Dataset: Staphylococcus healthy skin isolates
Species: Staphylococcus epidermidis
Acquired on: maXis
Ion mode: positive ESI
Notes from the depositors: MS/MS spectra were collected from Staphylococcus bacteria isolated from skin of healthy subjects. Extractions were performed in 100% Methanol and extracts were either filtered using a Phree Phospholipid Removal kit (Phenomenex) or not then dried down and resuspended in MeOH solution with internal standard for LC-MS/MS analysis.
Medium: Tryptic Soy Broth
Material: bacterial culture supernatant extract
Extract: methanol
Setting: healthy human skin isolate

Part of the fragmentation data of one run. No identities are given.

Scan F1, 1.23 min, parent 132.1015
84.9485 6
85.0490 6
86.0960 18
115.0876 5
132.1000 100

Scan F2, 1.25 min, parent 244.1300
104.0522 7
114.0552 7
118.0899 9
120.0442 10
129.0597 8
129.0971 17
146.0596 10
181.1063 8
197.0978 13
226.1543 10
229.1188 13
242.1559 8
242.1801 8
244.1304 100

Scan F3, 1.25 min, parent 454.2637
147.0776 8
169.1320 6
197.1318 10
211.1066 18
215.1371 63
216.1406 14
228.1320 18
229.1206 17
229.1577 13
240.1418 6
244.0876 6
244.1268 57
245.1235 10
454.2672 100

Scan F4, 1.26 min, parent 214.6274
84.0477 14
85.0440 11
86.0787 12
102.0519 12
103.0598 12
115.0843 31
130.0489 100
132.1176 12
156.0809 26
157.1261 12
171.1103 25
187.0969 13
201.1065 15
213.1059 16

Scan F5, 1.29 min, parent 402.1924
102.0550 33
130.0486 14
148.0612 100
199.0708 13
203.0994 16
217.0783 13
235.0934 63
270.1772 13
314.1376 12
332.1457 100
333.1489 15
373.1708 16
393.1826 17
400.2365 27

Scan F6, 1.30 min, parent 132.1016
84.0439 6
86.0966 28
103.0424 17
116.0707 13
132.0995 100

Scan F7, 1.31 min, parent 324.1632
105.0732 12
130.0841 15
132.0892 21
166.0627 15
183.1489 15
195.0766 18
200.1503 21
213.0906 17
228.1276 15
229.1438 34
230.1468 15
259.1052 17
272.1371 100
273.1230 15

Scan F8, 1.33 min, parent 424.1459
101.0759 35
102.0538 56
120.0828 57
130.0495 66
147.0775 100
165.1043 45
186.0887 42
199.0738 39
241.0848 60
244.1239 70
261.1548 32
264.0981 31
276.1221 42
310.1010 30

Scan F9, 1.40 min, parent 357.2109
86.0986 16
102.0579 13
129.1046 22
133.0620 30
199.1782 12
211.1064 12
213.1594 16
224.0768 19
227.1748 16
242.1488 74
244.1354 13
268.1675 15
355.1525 13
357.2090 100

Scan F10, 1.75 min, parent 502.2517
187.1069 100
188.1102 8
199.1072 8
215.1396 6
227.1024 7
244.0942 6
244.1259 13
301.1505 6
316.1522 8
331.1651 7
344.1830 25
373.1329 6
500.2749 18
502.2519 39

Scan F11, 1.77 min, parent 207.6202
84.0445 27
85.0290 6
101.0682 6
102.0473 7
115.0897 11
130.0490 100
131.0534 12
143.1171 29
147.0752 9
161.0539 4
171.1104 15
191.0848 5
199.1062 7
206.0894 5

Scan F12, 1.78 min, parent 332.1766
129.1010 63
130.0466 68
178.0633 51
187.1109 54
197.1328 90
201.1218 77
211.1426 48
215.1006 95
225.1236 62
243.1259 51
245.1262 54
330.1619 61
330.2024 100
332.1780 85

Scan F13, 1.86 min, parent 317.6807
91.0537 24
129.1027 50
136.0744 82
147.0750 41
181.0963 25
199.1791 28
227.0991 40
227.1742 26
244.1287 100
244.1648 74
286.1609 36
292.1647 38
300.1708 47
317.6786 28

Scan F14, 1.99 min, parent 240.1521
86.0961 100
87.0979 19
110.0720 60
111.0752 12
138.0688 11
156.0732 41
166.0591 33
199.1820 81
200.1840 17
227.1763 18
234.1187 23
235.1200 52
236.1221 24
240.1542 22

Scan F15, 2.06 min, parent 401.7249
129.1019 7
147.0762 13
187.1087 7
226.1218 5
227.1030 9
229.1534 9
233.1264 8
244.1284 100
245.1300 9
261.1216 6
264.1692 5
281.1938 7
299.2057 32
396.2632 6

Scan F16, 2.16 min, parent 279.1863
86.0967 5
116.0700 100
117.0749 10
129.1028 20
155.0818 3
169.0881 3
185.1667 4
199.1030 3
228.1746 3
229.1539 3
230.1488 17
256.1632 5
270.1842 7
279.1880 4

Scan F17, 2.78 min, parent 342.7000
86.0962 14
132.0993 19
133.0587 24
183.1410 13
185.1650 11
213.0861 63
213.1559 10
214.0895 9
215.1376 38
216.1385 10
230.1119 59
231.1184 10
243.1326 100
244.1343 10

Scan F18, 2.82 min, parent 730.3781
217.1348 22
227.1011 18
245.1137 39
268.1662 10
284.1237 34
285.1258 10
316.1507 89
397.2081 12
514.2880 30
515.2935 11
560.2733 20
727.4004 10
728.3858 26
730.3784 100

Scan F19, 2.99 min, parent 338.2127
110.0724 8
116.0703 100
117.0773 6
166.0605 18
209.1376 9
210.1396 4
220.1064 8
223.1566 5
233.1347 6
237.1350 43
238.1379 5
251.1493 7
261.1305 6
279.1421 6

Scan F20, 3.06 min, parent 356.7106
116.0713 18
132.1015 6
141.1023 6
165.0566 8
197.1059 11
199.1840 10
217.1286 6
224.0942 6
229.1544 100
230.1525 16
231.1619 9
240.1445 27
249.1114 6
320.1651 7

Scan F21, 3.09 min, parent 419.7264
110.0695 4
116.0717 10
183.1494 11
213.0813 6
217.1369 8
229.1577 8
230.1140 100
231.1136 11
245.1307 12
284.1155 4
337.2105 4
365.2267 7
371.2130 4
399.1997 7

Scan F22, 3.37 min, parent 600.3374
183.1511 14
197.1281 33
215.1400 33
225.1216 22
228.1344 18
229.1515 53
230.1106 27
245.1244 20
245.1369 20
273.1383 33
331.1551 16
372.1901 19
598.3370 16
600.3379 100

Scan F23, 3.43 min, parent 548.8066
171.1130 17
183.1485 10
229.1537 12
230.1119 81
231.0979 38
235.1408 12
243.1691 8
244.1296 13
245.1115 100
246.1166 10
263.1385 15
270.1768 11
342.1791 9
365.2180 10

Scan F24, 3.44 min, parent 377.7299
116.0709 25
169.1334 9
195.1501 8
197.1243 17
223.1143 7
229.1535 100
230.1610 7
240.1675 9
245.1286 9
263.1401 27
264.1435 6
282.1862 8
290.1404 12
296.1968 21

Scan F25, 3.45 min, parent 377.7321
116.0710 14
197.1079 15
225.1809 7
229.1253 11
229.1532 100
230.1541 6
237.1696 6
263.1313 7
265.1658 8
282.1931 27
290.1373 6
291.1441 9
296.1963 8
330.1730 6

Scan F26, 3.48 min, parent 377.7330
116.0693 27
118.0883 12
132.1042 10
169.1343 20
183.1485 11
229.1534 100
236.1523 9
263.1344 13
265.1647 10
277.1661 9
282.1908 15
342.2029 10
360.1838 13
376.2286 11

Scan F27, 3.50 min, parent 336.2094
86.0971 26
98.0589 10
120.0812 93
126.0557 13
132.1019 100
169.1321 12
171.1476 63
195.1125 17
196.1175 9
199.1443 44
217.1344 21
279.1643 17
296.2003 12
314.1848 17

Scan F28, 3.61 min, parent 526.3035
116.0678 16
171.0941 19
181.0852 7
183.1470 7
215.1364 27
227.1534 27
229.1544 21
244.1303 9
245.1297 7
267.1495 6
312.1702 18
395.2240 21
413.2199 9
526.3004 100

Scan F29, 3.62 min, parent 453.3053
120.0799 31
143.1222 14
154.1560 24
166.0859 100
171.1091 15
199.1039 13
211.1838 20
215.1391 47
229.1507 35
239.1795 20
244.1352 13
245.1201 31
265.1561 14
453.3108 100

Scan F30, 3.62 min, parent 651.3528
169.1337 12
201.1219 16
211.1434 18
215.1356 18
229.1546 41
230.1138 100
230.1573 15
244.1314 30
245.1188 17
310.2115 18
344.1814 19
360.1852 13
440.2513 12
463.2518 13

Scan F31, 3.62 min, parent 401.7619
116.0739 54
118.0720 15
120.0722 12
130.0505 13
229.1542 100
245.1309 13
251.1540 21
263.1281 13
267.1300 15
286.1210 12
291.0727 12
334.1860 13
362.1754 14
384.2306 12

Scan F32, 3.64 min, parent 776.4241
197.1262 15
229.1525 8
230.1132 16
245.1131 100
246.1112 10
296.1982 9
331.1600 12
342.1807 8
455.2654 7
583.3178 10
584.3268 10
626.3498 8
725.4124 46
726.4200 16

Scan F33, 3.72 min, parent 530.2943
116.0713 27
195.1104 8
199.1427 7
213.1580 10
215.1371 24
226.1227 10
229.1551 100
230.0905 8
230.1491 13
244.1208 10
245.1054 11
245.1291 10
263.1300 8
530.2898 39

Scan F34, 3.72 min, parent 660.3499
183.1497 21
211.1423 13
226.1176 17
229.1526 100
230.1119 47
244.1304 13
245.1124 60
251.1505 16
326.2081 29
344.1805 21
360.1908 14
383.2211 33
440.2527 14
496.3192 14

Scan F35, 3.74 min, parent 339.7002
105.0336 22
116.0713 100
157.0893 7
184.0972 7
185.1091 19
195.0866 10
197.1003 7
212.1166 66
213.1261 18
223.0789 9
280.1787 13
289.1125 8
325.1413 10
325.1979 35

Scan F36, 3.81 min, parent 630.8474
116.0687 22
183.1445 10
187.1068 35
203.1238 11
229.1528 100
230.1585 11
231.1190 13
244.1275 9
245.1241 10
326.2000 12
330.1821 18
344.1822 29
583.3326 12
630.8466 10

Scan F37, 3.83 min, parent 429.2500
97.0802 20
102.0513 27
116.0709 100
144.0679 18
151.0841 23
186.1285 21
200.1333 27
227.1521 70
229.1529 76
267.1516 18
285.1585 21
298.1737 76
328.1410 27
407.1048 19

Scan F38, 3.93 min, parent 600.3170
116.0637 19
229.1544 100
230.1529 18
242.1025 21
247.1196 22
275.1120 46
291.1843 17
326.2134 23
344.1825 21
360.1886 20
372.1668 36
461.2934 19
485.2268 42
485.2661 29

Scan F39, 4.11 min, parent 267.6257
110.0702 35
167.0609 27
168.0600 26
169.0607 12
185.0354 11
185.0691 100
186.0727 25
208.0889 10
209.1051 17
213.0584 22
221.1321 10
223.1035 11
223.1459 10
228.1211 16

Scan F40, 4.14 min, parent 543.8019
110.0747 10
116.0704 100
117.0702 15
154.0283 10
183.1472 24
211.1425 11
217.1268 11
229.1579 54
233.1395 23
244.1215 10
326.2059 11
337.2247 20
365.2138 27
386.1816 11

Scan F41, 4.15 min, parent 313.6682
116.0703 46
160.0521 9
178.0616 8
183.1494 5
188.0453 13
200.1622 12
206.0567 21
211.1449 8
255.1237 5
273.1345 100
274.1359 17
277.2168 7
301.1279 39
302.1400 6

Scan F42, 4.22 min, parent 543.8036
116.0692 100
178.0845 7
197.1227 9
229.1527 54
230.1550 8
233.1412 18
261.1254 13
283.1106 13
284.1058 8
312.1928 12
365.1722 9
386.1842 12
412.1851 8
507.9989 8

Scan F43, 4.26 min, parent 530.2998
86.0975 29
116.0724 37
173.1326 30
187.0857 28
229.1550 100
230.1504 44
232.9165 31
243.1494 49
250.1155 31
284.1267 30
287.1047 26
302.1444 30
323.0707 29
527.3030 26

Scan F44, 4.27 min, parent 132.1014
86.0974 17
132.0996 100

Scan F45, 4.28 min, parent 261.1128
180.1316 12
181.1213 4
219.1142 9
229.0346 7
261.1160 100

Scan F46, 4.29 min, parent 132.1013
86.0960 61
87.0984 14
103.0523 5
132.1041 100

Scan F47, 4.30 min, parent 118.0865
118.0859 100
118.1224 18

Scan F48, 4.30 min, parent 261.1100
86.0957 71
130.1034 23
215.0264 41
243.2326 100

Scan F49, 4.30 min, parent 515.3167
157.1274 29
160.1146 76
174.1307 30
215.1104 28
215.1357 49
229.1530 100
245.1185 90
284.0610 32
301.1987 37
340.6778 30
402.1581 50
455.2587 30
505.2160 37
513.2917 29

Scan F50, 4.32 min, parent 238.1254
109.1055 11
163.0627 15
177.1553 11
206.0844 6
217.0290 9
219.1301 7
238.1216 100

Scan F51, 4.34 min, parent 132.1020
86.0943 46
132.1020 100

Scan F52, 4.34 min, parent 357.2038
132.0945 21
174.0651 14
179.0570 14
185.0556 18
191.0555 64
197.1034 13
199.0819 33
229.1561 100
243.7967 13
247.1167 59
248.1269 36
260.2118 21
275.1091 39
297.2094 11

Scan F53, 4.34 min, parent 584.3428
158.0493 20
197.1282 18
215.1350 100
217.1186 18
227.1213 28
229.1361 49
243.1450 21
244.1286 36
297.1587 21
324.2245 21
342.2153 25
370.2181 45
454.3272 20
555.2883 21

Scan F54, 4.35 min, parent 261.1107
161.6672 5
243.2102 21
248.5878 19
261.1081 100

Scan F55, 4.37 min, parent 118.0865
94.9432 100

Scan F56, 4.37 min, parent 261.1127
230.1084 100

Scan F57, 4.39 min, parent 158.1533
158.0588 16
158.1523 100

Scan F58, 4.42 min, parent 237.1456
105.0366 8
117.0939 8
165.0797 9
173.0183 11
178.1304 7
197.1209 7
208.1350 8
219.0291 6
219.0652 2
237.1416 100

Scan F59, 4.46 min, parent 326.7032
109.1013 35
116.0632 26
169.1321 26
185.0384 16
185.1617 100
186.1798 26
192.1315 19
213.1548 96
244.1276 66
267.2701 32
274.1338 21
285.2760 33
289.1739 27
325.1281 32

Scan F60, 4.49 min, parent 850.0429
120.0801 21
173.0841 20
214.1267 23
215.1072 28
225.1118 22
229.1536 48
236.1518 24
266.1440 21
406.1571 22
454.1963 22
552.0198 24
689.8524 21
808.0016 86
850.0454 100

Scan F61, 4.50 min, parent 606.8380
101.0728 7
227.1025 19
229.1099 9
230.1175 9
259.1797 9
287.1797 7
342.1843 12
344.1814 100
345.1930 24
384.2198 10
455.2680 14
472.2283 9
583.3172 17
584.3173 11

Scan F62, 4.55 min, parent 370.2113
132.0934 6
178.0586 12
183.1516 5
188.0441 6
206.0582 7
211.1425 9
229.1074 5
229.1534 56
230.1569 25
273.0821 8
273.1331 100
274.1322 13
301.1297 42
303.1332 6

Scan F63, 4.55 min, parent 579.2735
102.0485 13
151.1276 19
164.9321 18
226.0473 18
229.1682 13
235.1211 13
244.1283 17
269.0939 16
312.1933 15
338.1708 13
382.1724 17
432.2034 43
576.3512 20
579.2781 100

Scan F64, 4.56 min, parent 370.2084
157.1051 12
160.0550 14
178.0616 18
183.1474 20
188.0414 21
198.1329 14
205.0653 11
211.1425 14
229.1553 100
273.1326 45
274.1434 20
301.0994 19
301.1327 71
351.2300 15

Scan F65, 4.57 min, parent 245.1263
95.0839 21
120.0841 19
130.8523 6
217.1103 13
245.1244 100

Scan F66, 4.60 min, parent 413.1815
167.1535 21
168.0565 17
185.0666 22
203.0867 17
212.1456 20
213.1332 20
280.1414 100
281.1443 46
298.1228 18
308.1409 39
359.2115 19
395.0485 20
400.4740 24
413.1848 35

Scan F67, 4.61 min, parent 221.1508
110.0761 6
169.0268 7
199.9923 9
221.1513 100

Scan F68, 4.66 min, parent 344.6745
116.0720 94
183.1289 22
197.1325 15
222.0611 33
231.1570 19
240.0740 26
241.0759 19
245.9768 18
268.0741 33
279.2020 14
284.1795 15
335.1497 100
336.1125 21
336.1578 34

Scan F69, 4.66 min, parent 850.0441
199.1021 19
229.1497 16
245.1216 15
263.1400 16
284.1443 14
319.9358 14
374.1568 15
430.1852 17
476.1619 15
655.9396 15
807.9913 100
808.9962 15
847.2300 16
850.0522 51

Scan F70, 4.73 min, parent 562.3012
170.1189 40
171.1407 24
199.1404 33
217.1376 24
227.1019 25
228.0978 24
229.1095 26
229.1578 30
245.1302 23
295.1711 100
344.1842 67
358.2110 61
359.2073 24
455.2518 33

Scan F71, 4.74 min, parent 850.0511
147.0754 25
213.0766 33
230.1557 25
234.1147 29
245.1126 25
248.0964 24
268.1622 25
319.8999 39
451.1907 23
728.3759 26
740.3068 25
781.0272 28
808.0014 100
850.0449 65

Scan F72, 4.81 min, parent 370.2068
86.0891 10
132.0924 7
183.1462 14
188.0429 10
211.1444 11
229.1167 11
229.1557 100
230.1589 25
231.1265 11
273.1358 54
274.1430 7
301.1297 47
302.1367 8
303.1317 6

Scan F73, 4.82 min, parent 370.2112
132.1009 6
168.9710 6
183.1545 6
185.0872 6
188.0462 12
189.0752 7
206.0566 8
207.0569 6
229.1539 100
230.1572 10
273.0912 6
273.1340 34
274.1359 9
301.1350 17

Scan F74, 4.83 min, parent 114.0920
90.9479 18
114.0904 100

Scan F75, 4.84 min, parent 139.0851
109.0759 34
139.0829 100

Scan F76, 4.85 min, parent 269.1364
86.0978 100
120.0814 24
137.0972 61
159.1132 43
171.1257 22
193.9288 47
215.1615 47
226.1160 58
251.1799 62
251.1991 49
265.0484 76
267.1276 64

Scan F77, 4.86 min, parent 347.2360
86.0895 21
188.1414 27
200.1623 100
201.1641 19
202.1691 20
203.0854 15
215.1382 15
251.1523 13
258.1017 15
299.1952 14
311.2483 13
345.0587 13
345.1134 13
347.2383 94

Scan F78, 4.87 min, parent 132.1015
86.0968 52
121.9689 19
132.0997 100

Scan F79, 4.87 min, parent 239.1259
95.0750 11
109.0994 16
164.0774 12
182.0837 13
232.9095 9
239.1290 100

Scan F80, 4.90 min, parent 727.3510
131.1168 16
183.1496 24
211.1432 53
261.0695 64
279.0567 21
279.0880 26
307.0738 29
326.2062 95
327.2084 24
374.1570 100
375.1679 17
402.1574 46
612.3011 37
727.3612 74

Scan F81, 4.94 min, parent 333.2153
127.1079 64
159.0874 55
167.0605 75
184.9883 57
189.0668 57
205.0980 83
235.0518 52
263.1455 100
266.1046 61
280.2441 49
288.1441 32
292.0819 39
293.1122 62
333.2115 53

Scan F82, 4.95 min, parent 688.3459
116.0701 12
183.1487 27
211.1450 46
250.0603 18
268.0719 48
326.2059 100
327.2094 19
335.1505 75
336.1573 12
363.1432 27
460.1942 23
573.2740 39
574.2864 11
688.3382 20

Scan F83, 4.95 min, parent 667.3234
195.0915 2
213.0682 3
264.0847 5
264.1136 52
265.1188 7
292.1097 100
293.1113 16

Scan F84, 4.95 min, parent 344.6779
86.0937 6
105.0158 7
105.0342 11
116.0447 6
116.0713 60
183.1490 7
229.1626 7
231.0975 7
250.0444 7
267.0875 11
268.0696 39
335.1507 100
336.1498 10
343.1511 6

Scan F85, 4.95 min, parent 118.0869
91.0478 10
118.0868 100

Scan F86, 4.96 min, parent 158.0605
111.0150 19
123.1099 45
139.8510 13
158.0605 100

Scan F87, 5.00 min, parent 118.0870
76.9328 10
118.0872 100

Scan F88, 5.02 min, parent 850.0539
230.9301 19
231.0819 20
368.9974 22
381.1692 19
422.7911 24
459.1599 23
510.3198 16
543.9532 29
561.3197 20
563.9751 19
654.9930 17
655.9802 16
807.9989 100
808.9960 34

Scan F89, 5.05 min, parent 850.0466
266.1643 14
285.1698 15
296.8063 19
305.9313 15
317.9284 15
321.9263 17
338.1217 14
390.9747 16
433.9064 20
557.3113 15
766.0947 14
808.0107 100
827.4396 15
850.0495 53

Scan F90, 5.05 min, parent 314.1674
99.0846 82
116.0580 100
116.8788 19
148.0882 38
200.1634 54
223.1682 43
243.0834 13
267.0092 43
271.0902 28
273.1167 70
274.7819 19
275.0270 63
289.0218 40
312.1140 77

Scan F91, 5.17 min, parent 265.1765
123.1155 10
130.0560 7
177.0904 2
199.0845 8
205.0993 6
206.1217 7
216.9888 8
219.1364 6
220.0427 8
234.1030 6
261.0944 4
265.1732 100
